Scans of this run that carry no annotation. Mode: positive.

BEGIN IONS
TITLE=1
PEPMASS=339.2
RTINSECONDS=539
339.2 100
321.2 47
306.6 22
339.3 21
296.6 17
330.2 17
306.9 16
336.3 16
230.9 16
285.5 15
310.9 15
331.2 15
215.1 14
227.2 14
304.1 14
310.6 14
321.2 14
332.9 14
212.9 14
319.4 14
189.0 13
314.2 13
END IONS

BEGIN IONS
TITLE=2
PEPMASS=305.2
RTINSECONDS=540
305.2 100
263.1 55
285.6 50
294.1 46
120.8 39
152.6 38
112.0 35
165.1 35
221.1 34
227.1 34
172.9 31
284.9 31
298.9 31
245.9 30
219.9 26
250.3 26
305.2 26
301.2 25
105.6 24
305.3 24
281.9 23
302.1 23
END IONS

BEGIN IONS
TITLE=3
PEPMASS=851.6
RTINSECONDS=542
851.6 100
784.7 46
704.7 44
772.8 40
686.1 36
568.2 32
614.7 32
850.0 31
319.2 31
658.7 31
762.7 31
757.6 29
791.7 28
538.8 27
722.7 25
785.7 19
748.7 19
786.7 19
851.5 17
790.6 16
849.5 14
214.9 4
END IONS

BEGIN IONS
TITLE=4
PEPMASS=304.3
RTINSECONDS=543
304.3 100
206.9 44
261.2 36
281.9 36
290.9 36
261.9 32
245.9 30
211.9 29
107.0 29
220.1 25
304.2 25
278.8 25
207.9 24
212.2 23
245.1 23
263.9 22
264.6 21
162.9 18
257.8 13
291.0 12
260.7 11
290.2 10
END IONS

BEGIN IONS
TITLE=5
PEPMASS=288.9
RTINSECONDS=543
220.9 100
186.9 73
276.6 63
189.2 59
263.9 58
140.9 55
249.4 54
114.5 53
276.2 46
269.4 45
241.2 41
271.2 41
269.1 40
259.9 38
219.2 37
287.2 36
146.8 35
289.3 34
240.9 27
251.9 27
275.9 27
213.9 22
END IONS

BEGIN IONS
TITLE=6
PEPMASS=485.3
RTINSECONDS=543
485.3 100
482.3 65
312.4 49
485.3 41
446.9 40
385.2 38
306.8 38
445.8 38
458.8 38
385.0 37
415.4 37
464.9 37
464.0 36
482.3 36
329.2 35
332.9 35
454.0 34
420.1 34
428.9 34
414.8 33
279.9 32
386.9 32
END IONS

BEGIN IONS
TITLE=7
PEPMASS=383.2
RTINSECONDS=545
383.2 100
381.3 11
259.4 6
330.1 6
383.3 6
372.2 5
245.1 5
315.2 5
364.3 5
98.0 5
249.2 5
383.3 5
321.2 4
329.9 4
373.8 4
224.5 4
349.2 4
259.3 4
353.2 4
367.0 4
383.0 4
342.9 4
END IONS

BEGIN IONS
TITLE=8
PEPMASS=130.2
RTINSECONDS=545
130.2 100
119.0 37
108.0 33
116.9 32
128.1 31
130.0 27
99.5 23
END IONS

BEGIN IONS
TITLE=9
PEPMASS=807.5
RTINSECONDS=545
447.2 100
807.5 93
527.4 75
447.2 65
660.2 63
726.3 59
372.2 53
598.8 52
724.6 51
717.2 48
727.7 48
604.6 45
176.1 44
807.7 41
222.6 40
692.8 40
383.2 39
388.6 39
550.7 37
676.1 36
673.7 35
718.7 35
END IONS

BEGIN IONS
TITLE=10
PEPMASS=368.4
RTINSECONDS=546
368.4 100
359.7 64
321.9 58
272.9 55
328.2 55
299.2 45
302.9 45
321.2 44
332.1 44
312.9 43
336.3 43
341.2 42
358.4 41
359.2 39
214.9 37
366.2 37
208.3 35
258.8 35
277.1 35
339.2 34
252.9 33
300.9 33
END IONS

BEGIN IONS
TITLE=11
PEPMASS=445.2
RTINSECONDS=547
445.2 100
443.3 81
341.2 76
361.9 34
231.0 32
286.7 32
358.9 32
445.3 31
323.2 30
249.0 29
442.7 29
159.0 29
267.0 29
225.2 28
272.9 27
342.2 26
369.2 26
302.9 25
312.6 25
343.2 25
371.2 25
397.3 25
END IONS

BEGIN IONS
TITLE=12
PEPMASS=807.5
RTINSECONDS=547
807.5 100
723.7 67
132.0 55
650.7 50
445.2 47
448.9 41
512.8 41
680.8 40
632.1 39
687.3 39
135.0 38
201.2 36
626.8 36
737.5 36
302.0 35
807.6 34
494.3 33
666.1 33
340.2 32
516.8 32
655.7 32
393.2 31
END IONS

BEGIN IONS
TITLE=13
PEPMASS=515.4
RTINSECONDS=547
383.2 100
515.4 83
382.9 72
495.1 65
449.2 62
330.9 60
476.3 57
314.8 54
416.2 54
427.1 54
411.9 51
458.4 51
165.1 48
190.9 47
355.2 47
454.8 47
495.3 46
227.2 45
479.2 45
400.8 43
402.8 41
468.8 40
END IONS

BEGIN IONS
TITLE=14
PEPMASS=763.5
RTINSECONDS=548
763.5 100
670.4 25
510.3 22
570.7 20
309.2 19
404.4 19
237.0 17
493.8 17
512.8 16
587.1 16
683.7 16
664.8 14
683.7 14
644.7 13
723.4 13
723.2 12
682.7 11
437.1 11
673.7 11
763.6 11
513.9 9
658.0 8
END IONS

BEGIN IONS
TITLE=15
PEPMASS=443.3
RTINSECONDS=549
341.2 100
359.2 82
441.3 79
352.8 59
336.9 58
377.9 58
372.9 56
398.9 55
365.2 54
399.8 51
308.9 50
414.9 48
441.8 46
443.3 45
326.9 44
323.2 43
401.2 43
407.5 42
383.2 41
443.3 41
324.2 40
269.2 39
END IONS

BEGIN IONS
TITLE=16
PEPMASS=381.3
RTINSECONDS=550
381.3 100
204.0 18
227.0 17
264.0 17
265.9 17
338.9 17
303.0 16
337.3 16
278.9 15
252.9 15
340.9 15
342.2 15
232.0 15
346.4 15
213.3 14
255.9 14
337.9 14
365.6 14
276.9 14
188.1 13
259.9 12
253.4 12
END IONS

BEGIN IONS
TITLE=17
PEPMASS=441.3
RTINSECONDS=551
441.3 100
359.2 30
355.9 24
252.0 24
357.8 23
331.2 21
324.2 20
381.2 19
412.9 19
346.2 19
108.0 18
409.2 17
360.2 16
370.9 16
393.7 16
400.2 16
341.2 15
323.2 14
288.9 14
438.8 14
397.3 13
111.0 12
END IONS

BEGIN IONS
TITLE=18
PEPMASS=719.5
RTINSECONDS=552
719.5 100
536.8 34
221.1 26
530.8 24
668.8 22
535.4 22
563.2 22
585.4 20
654.8 19
672.7 19
361.8 18
527.5 17
519.4 17
596.7 17
719.6 17
625.0 16
586.7 16
536.1 15
719.6 15
615.5 15
674.8 15
647.6 14
END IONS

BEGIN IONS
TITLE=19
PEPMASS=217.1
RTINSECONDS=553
217.1 100
186.5 39
162.0 35
191.9 34
200.9 32
153.2 30
182.1 29
186.9 29
134.9 24
153.0 24
141.1 22
214.9 22
175.0 21
189.0 21
215.1 19
175.4 9
171.8 3
END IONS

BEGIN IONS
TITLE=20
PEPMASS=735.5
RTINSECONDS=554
735.5 100
567.8 59
641.2 54
453.8 43
699.7 43
735.7 40
209.7 39
666.7 39
348.9 38
593.7 38
700.5 38
645.7 36
474.8 31
626.8 31
650.7 31
692.7 30
604.8 28
614.2 28
670.7 28
619.7 27
664.7 26
671.4 26
END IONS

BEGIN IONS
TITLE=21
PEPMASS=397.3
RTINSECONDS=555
397.3 100
269.0 29
163.1 29
285.0 27
358.9 26
378.1 26
395.3 26
191.0 24
353.8 24
223.9 23
259.1 23
320.9 23
348.9 23
350.2 23
359.2 22
267.0 22
353.9 22
311.3 21
311.1 21
377.7 21
369.0 20
265.0 20
END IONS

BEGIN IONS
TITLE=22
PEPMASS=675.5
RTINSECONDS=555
675.5 100
609.0 54
462.8 41
675.6 39
564.8 38
495.0 38
592.7 38
592.8 38
558.8 37
416.8 36
509.3 36
593.5 36
614.8 36
456.3 33
582.8 33
448.8 32
672.9 32
648.8 31
248.0 30
490.8 30
518.8 30
585.3 30
END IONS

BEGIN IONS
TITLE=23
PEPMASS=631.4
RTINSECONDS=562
631.4 100
588.1 31
602.8 27
536.1 27
424.9 26
207.1 25
627.4 25
514.8 23
575.3 23
631.1 23
227.0 23
484.8 23
429.2 22
324.2 21
482.8 21
324.9 20
441.9 20
548.8 20
577.2 19
613.9 19
284.1 18
540.8 18
END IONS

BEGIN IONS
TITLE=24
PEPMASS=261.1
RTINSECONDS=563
261.1 100
106.1 39
229.7 39
208.1 33
226.1 30
213.2 26
233.9 26
217.6 25
247.8 25
117.0 24
230.9 20
214.9 19
249.2 19
201.9 18
222.9 18
222.2 6
222.8 5
END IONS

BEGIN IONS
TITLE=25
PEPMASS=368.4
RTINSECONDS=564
368.4 100
337.9 54
368.2 50
345.3 49
348.0 49
282.4 48
233.9 47
267.3 46
289.2 43
345.0 42
208.7 41
233.1 40
342.9 40
277.1 39
336.1 39
357.1 36
200.0 33
225.2 33
329.1 33
282.9 32
368.8 31
329.3 30
END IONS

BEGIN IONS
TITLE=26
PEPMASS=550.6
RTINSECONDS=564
550.6 100
426.9 63
460.8 57
352.9 51
426.8 48
486.9 47
506.8 46
250.9 44
308.9 44
440.8 43
451.8 42
232.9 41
311.2 40
354.9 40
510.2 40
289.2 39
418.5 37
418.9 37
465.0 37
498.0 37
507.8 36
529.8 36
END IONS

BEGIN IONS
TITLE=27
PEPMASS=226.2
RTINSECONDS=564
221.2 100
212.1 81
194.1 53
161.0 51
101.9 50
126.3 46
159.0 46
208.1 45
131.9 43
203.1 41
203.7 41
203.6 41
157.0 39
187.0 39
201.0 39
185.0 37
162.0 36
162.0 35
183.0 35
130.9 34
187.0 34
167.0 32
END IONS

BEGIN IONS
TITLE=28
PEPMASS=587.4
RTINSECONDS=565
587.4 100
489.3 33
497.7 33
220.9 28
568.7 26
254.9 24
278.0 24
284.2 23
477.8 23
482.8 23
555.0 23
215.1 21
576.4 21
284.3 20
471.2 20
508.8 19
519.3 19
533.3 19
534.3 19
585.9 19
587.5 19
259.1 19
END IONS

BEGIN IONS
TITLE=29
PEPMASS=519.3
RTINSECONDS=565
519.3 100
402.6 48
316.2 45
479.3 44
442.5 42
336.9 37
452.8 36
453.2 35
517.4 35
402.8 34
500.8 32
505.2 32
417.9 30
479.1 29
516.0 29
476.1 28
485.7 26
424.8 25
440.8 25
454.8 23
371.2 22
482.8 22
END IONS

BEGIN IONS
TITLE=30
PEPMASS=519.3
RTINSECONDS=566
519.3 100
420.3 32
423.9 26
364.8 25
275.5 24
452.3 23
517.4 21
283.2 21
322.9 21
109.1 20
452.8 20
472.8 20
313.9 20
405.3 19
419.9 19
297.1 18
462.0 18
481.3 18
500.8 18
287.1 18
470.9 17
359.3 16
END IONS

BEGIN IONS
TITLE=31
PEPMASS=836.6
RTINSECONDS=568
794.8 100
244.7 96
233.2 93
772.8 93
836.6 83
748.8 80
774.7 80
680.7 72
596.8 69
653.6 69
594.8 65
415.9 61
288.9 59
500.8 57
555.8 57
714.5 56
736.0 54
777.6 54
605.6 52
621.8 52
646.3 52
747.7 52
END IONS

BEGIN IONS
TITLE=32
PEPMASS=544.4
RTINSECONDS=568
482.8 100
194.1 98
379.9 98
386.8 97
450.9 85
542.4 83
363.9 82
416.8 80
480.5 78
467.8 75
495.1 63
464.0 62
544.4 62
459.4 60
497.4 57
519.3 55
175.1 52
373.9 52
544.1 52
544.3 50
544.4 50
371.8 47
END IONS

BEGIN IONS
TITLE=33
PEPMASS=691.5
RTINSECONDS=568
691.5 100
220.9 58
364.0 55
556.4 50
673.0 48
398.9 47
165.1 46
424.8 45
289.1 44
588.8 43
218.9 42
627.7 41
557.2 40
689.6 40
353.3 38
618.7 38
288.9 36
463.3 35
655.8 35
391.3 34
546.8 33
606.8 33
END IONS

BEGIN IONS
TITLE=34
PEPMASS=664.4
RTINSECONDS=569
664.4 100
661.5 61
406.8 45
470.8 41
325.2 41
506.8 38
660.5 38
512.9 37
400.8 37
551.8 37
525.9 36
458.8 32
662.5 29
664.4 28
662.4 27
617.1 24
661.5 24
654.7 24
562.7 23
630.9 22
596.7 21
603.7 21
END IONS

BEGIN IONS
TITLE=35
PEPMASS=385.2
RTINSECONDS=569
385.2 100
332.9 65
322.9 48
383.3 48
307.0 46
361.3 46
323.2 44
331.2 42
333.3 42
302.9 40
318.3 40
357.9 40
238.9 38
264.9 37
305.2 36
313.2 32
385.3 32
330.9 31
146.1 26
365.5 24
383.1 23
383.5 13
END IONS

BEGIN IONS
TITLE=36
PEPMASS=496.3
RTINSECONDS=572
379.2 100
431.8 91
496.3 90
453.8 83
190.9 81
475.8 81
273.0 78
449.9 78
291.4 76
385.2 76
406.8 76
496.6 76
371.8 71
402.8 71
430.8 71
468.8 71
301.2 67
362.9 66
398.8 66
331.3 60
369.2 60
395.8 60
END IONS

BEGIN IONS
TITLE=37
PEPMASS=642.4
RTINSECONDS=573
642.4 100
639.4 31
508.4 18
552.3 17
464.3 15
617.8 15
177.1 15
283.3 15
444.8 15
640.0 15
287.2 14
583.4 13
625.8 13
596.7 13
141.0 13
388.9 13
600.3 13
302.9 12
432.2 12
442.8 12
596.8 11
528.8 11
END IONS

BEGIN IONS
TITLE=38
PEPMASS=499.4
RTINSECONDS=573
499.4 100
407.5 66
413.0 61
425.0 57
496.8 56
340.2 53
496.4 52
388.8 51
149.0 49
390.8 49
456.8 48
497.3 46
313.3 45
475.8 45
322.9 43
328.9 43
362.9 43
374.8 43
457.1 43
269.1 41
342.9 41
420.8 41
END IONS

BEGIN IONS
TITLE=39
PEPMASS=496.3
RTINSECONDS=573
156.1 100
481.5 92
173.1 86
382.4 84
317.8 78
419.2 78
426.1 71
442.9 71
458.8 70
485.3 70
431.8 65
220.9 62
402.9 59
320.8 57
413.9 56
493.5 54
242.9 52
288.9 52
467.8 52
322.9 49
385.2 49
454.2 49
END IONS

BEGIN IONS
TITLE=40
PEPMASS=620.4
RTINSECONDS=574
620.4 100
487.9 31
617.5 29
370.8 28
510.8 26
422.8 24
478.3 24
510.6 23
618.5 22
508.2 21
558.2 21
573.1 21
620.5 21
490.8 20
581.4 20
516.8 18
559.4 18
560.4 18
595.1 18
545.2 16
582.8 14
620.1 14
END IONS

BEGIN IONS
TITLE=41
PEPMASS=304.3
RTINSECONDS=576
304.3 100
271.6 47
267.7 41
294.4 41
237.1 40
304.2 39
296.6 38
268.9 37
264.0 35
261.1 34
223.4 33
281.1 33
212.2 32
138.0 29
304.3 28
118.1 25
282.9 24
281.9 22
179.0 20
154.9 17
242.9 15
95.2 13
END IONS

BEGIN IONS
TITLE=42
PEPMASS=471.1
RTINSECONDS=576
471.1 100
172.1 71
172.1 67
354.9 63
327.9 61
417.2 61
300.9 60
331.1 60
471.3 57
333.0 51
471.2 48
256.9 45
389.9 45
187.0 43
230.9 43
374.8 43
116.1 42
337.9 42
350.8 42
428.2 41
428.9 41
425.7 37
END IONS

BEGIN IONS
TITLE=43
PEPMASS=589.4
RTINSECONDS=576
589.4 100
587.5 78
589.4 75
438.8 51
397.8 47
322.8 45
410.9 41
475.8 41
521.8 39
322.9 37
523.8 37
587.4 32
550.3 31
527.9 30
546.8 30
545.8 29
425.8 25
461.1 13
582.8 12
453.0 6
339.2 5
END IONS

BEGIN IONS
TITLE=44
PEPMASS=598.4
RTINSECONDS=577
598.4 100
495.8 29
486.8 22
566.8 19
476.8 19
556.8 19
469.4 18
366.9 18
472.9 18
595.9 18
255.3 17
553.8 17
337.2 16
564.8 16
596.4 16
375.1 16
520.8 15
556.4 15
557.4 14
490.8 14
528.8 14
554.8 14
END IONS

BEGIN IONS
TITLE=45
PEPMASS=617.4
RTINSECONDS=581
457.2 100
351.3 92
579.9 84
448.3 82
514.8 82
472.9 74
495.8 74
526.9 74
396.8 72
480.9 72
557.8 70
614.3 68
483.6 66
572.8 66
617.4 64
397.1 60
470.3 60
550.8 60
346.2 58
568.9 56
551.1 54
567.8 54
END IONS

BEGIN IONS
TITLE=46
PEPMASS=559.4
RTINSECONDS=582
559.4 100
112.5 32
250.0 30
380.9 24
284.9 24
427.8 24
288.9 23
466.9 23
557.4 23
215.1 22
426.8 22
445.9 21
420.8 21
444.9 20
468.8 17
517.3 16
559.7 16
240.9 15
442.8 15
514.4 11
514.8 9
289.0 7
END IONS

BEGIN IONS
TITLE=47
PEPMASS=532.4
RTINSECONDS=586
532.4 100
501.8 48
529.4 46
467.8 44
360.4 43
476.3 41
251.4 37
298.9 37
379.8 36
490.8 36
438.8 35
511.2 34
532.4 34
373.2 33
432.9 33
529.4 33
217.1 32
388.8 32
442.8 32
311.3 32
489.3 32
530.3 31
END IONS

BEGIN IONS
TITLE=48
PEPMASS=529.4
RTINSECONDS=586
346.9 100
465.8 89
430.1 86
463.8 68
483.9 68
282.9 66
296.1 66
504.3 64
151.6 62
325.3 61
527.4 59
529.4 55
453.8 54
483.8 54
484.8 52
488.9 50
527.3 50
398.8 48
410.8 45
522.7 41
387.2 36
529.6 29
END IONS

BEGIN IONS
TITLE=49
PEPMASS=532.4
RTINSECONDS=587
532.4 100
221.1 9
352.8 8
395.2 8
529.9 7
530.4 7
513.7 7
514.8 6
416.8 6
461.8 6
388.8 6
428.3 6
496.8 6
512.7 6
347.3 6
374.3 6
314.6 5
399.3 5
416.9 5
485.9 5
532.1 5
373.0 5
END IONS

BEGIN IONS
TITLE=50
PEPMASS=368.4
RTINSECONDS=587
368.4 100
304.8 27
313.3 24
360.2 24
345.9 22
322.3 21
330.2 21
359.3 21
342.2 20
331.8 19
323.2 18
361.9 17
299.2 17
304.9 16
329.3 16
351.9 16
302.9 15
321.2 15
341.2 15
366.1 15
304.2 14
344.9 14
END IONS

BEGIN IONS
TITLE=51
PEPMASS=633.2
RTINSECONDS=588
633.2 100
329.2 27
435.6 27
598.4 23
135.1 23
633.4 21
592.4 21
159.0 20
239.0 20
516.8 20
496.8 20
590.8 20
407.3 19
590.8 19
569.2 19
631.5 19
586.3 18
222.9 18
540.6 18
593.4 17
232.0 17
362.9 17
END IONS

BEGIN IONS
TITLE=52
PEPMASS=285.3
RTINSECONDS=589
285.3 100
264.1 57
265.3 46
251.7 45
139.1 44
176.9 40
167.1 38
218.9 38
97.1 37
125.1 36
202.2 35
159.1 34
214.9 33
240.9 31
135.1 28
285.3 28
150.1 23
203.3 23
146.6 17
203.2 12
227.5 5
END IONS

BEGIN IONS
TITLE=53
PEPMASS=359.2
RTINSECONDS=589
357.2 100
231.1 92
341.2 90
272.9 85
342.2 78
290.2 64
320.9 64
290.7 63
237.1 58
185.1 54
359.2 54
359.3 53
171.0 51
288.9 47
323.2 34
291.3 27
END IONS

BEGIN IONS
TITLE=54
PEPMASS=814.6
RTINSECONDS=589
184.1 100
814.6 94
769.1 27
551.5 24
171.7 22
184.1 22
161.7 21
297.7 20
145.0 19
362.8 18
98.3 18
183.4 17
630.2 17
812.6 17
127.1 17
363.9 17
717.0 15
732.7 15
748.8 15
778.4 15
814.5 15
814.5 15
END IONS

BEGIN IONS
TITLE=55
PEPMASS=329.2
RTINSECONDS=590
329.2 100
268.1 43
296.6 43
275.3 42
288.3 42
246.1 38
267.3 35
295.6 35
158.1 31
201.2 31
224.5 31
101.2 29
327.2 29
237.8 28
295.1 26
268.3 26
277.7 26
286.3 22
263.9 21
285.3 21
208.2 19
315.2 19
END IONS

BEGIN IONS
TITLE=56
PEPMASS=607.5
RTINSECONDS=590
605.4 100
566.2 79
287.1 72
288.6 72
565.1 66
607.9 66
334.8 63
534.3 61
607.7 61
227.0 59
518.8 58
371.1 57
343.1 54
524.8 53
396.8 50
514.8 50
227.1 47
359.2 47
604.4 47
607.3 45
605.3 43
560.1 41
END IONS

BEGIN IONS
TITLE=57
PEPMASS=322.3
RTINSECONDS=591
313.3 100
208.0 87
280.9 81
300.9 80
214.1 74
282.1 74
275.9 67
212.5 63
288.9 44
285.3 35
300.0 35
175.1 9
END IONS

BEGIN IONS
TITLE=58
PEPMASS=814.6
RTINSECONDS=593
184.1 100
104.1 50
655.9 50
281.2 48
636.8 47
768.7 46
606.4 43
600.8 41
742.4 39
737.7 37
739.2 37
227.1 36
765.5 36
185.1 35
444.8 34
814.7 33
182.6 32
460.8 32
646.3 32
744.2 31
610.9 29
480.9 27
END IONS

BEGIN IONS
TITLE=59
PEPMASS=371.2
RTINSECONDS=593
369.4 100
371.2 85
302.9 45
138.3 44
339.4 43
285.9 42
323.2 42
345.3 42
371.1 42
272.2 41
368.4 40
221.9 38
352.4 38
328.2 36
368.2 36
327.3 35
341.2 35
328.1 34
370.8 34
330.0 32
239.2 31
326.9 31
END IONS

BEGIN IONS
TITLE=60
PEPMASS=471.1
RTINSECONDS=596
471.3 100
471.1 62
392.9 55
469.3 54
259.1 49
388.9 48
341.2 43
266.0 42
468.4 40
359.3 37
469.4 37
223.1 36
172.1 35
322.9 33
428.3 33
360.9 32
387.2 31
446.2 30
469.4 30
471.2 30
330.4 29
444.4 23
END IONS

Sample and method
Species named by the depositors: Montastraea annularis
MS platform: maXis
Study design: Microbial isolates associated with the coral Montastraea annularis were profiled by mass spectrometry for molecular networking. The runs include isolate extracts, a media blank and a solvent blank.
Sample: method: maXis
Study: M annularis microbial community isolates
Keywords: proteomics
Accession: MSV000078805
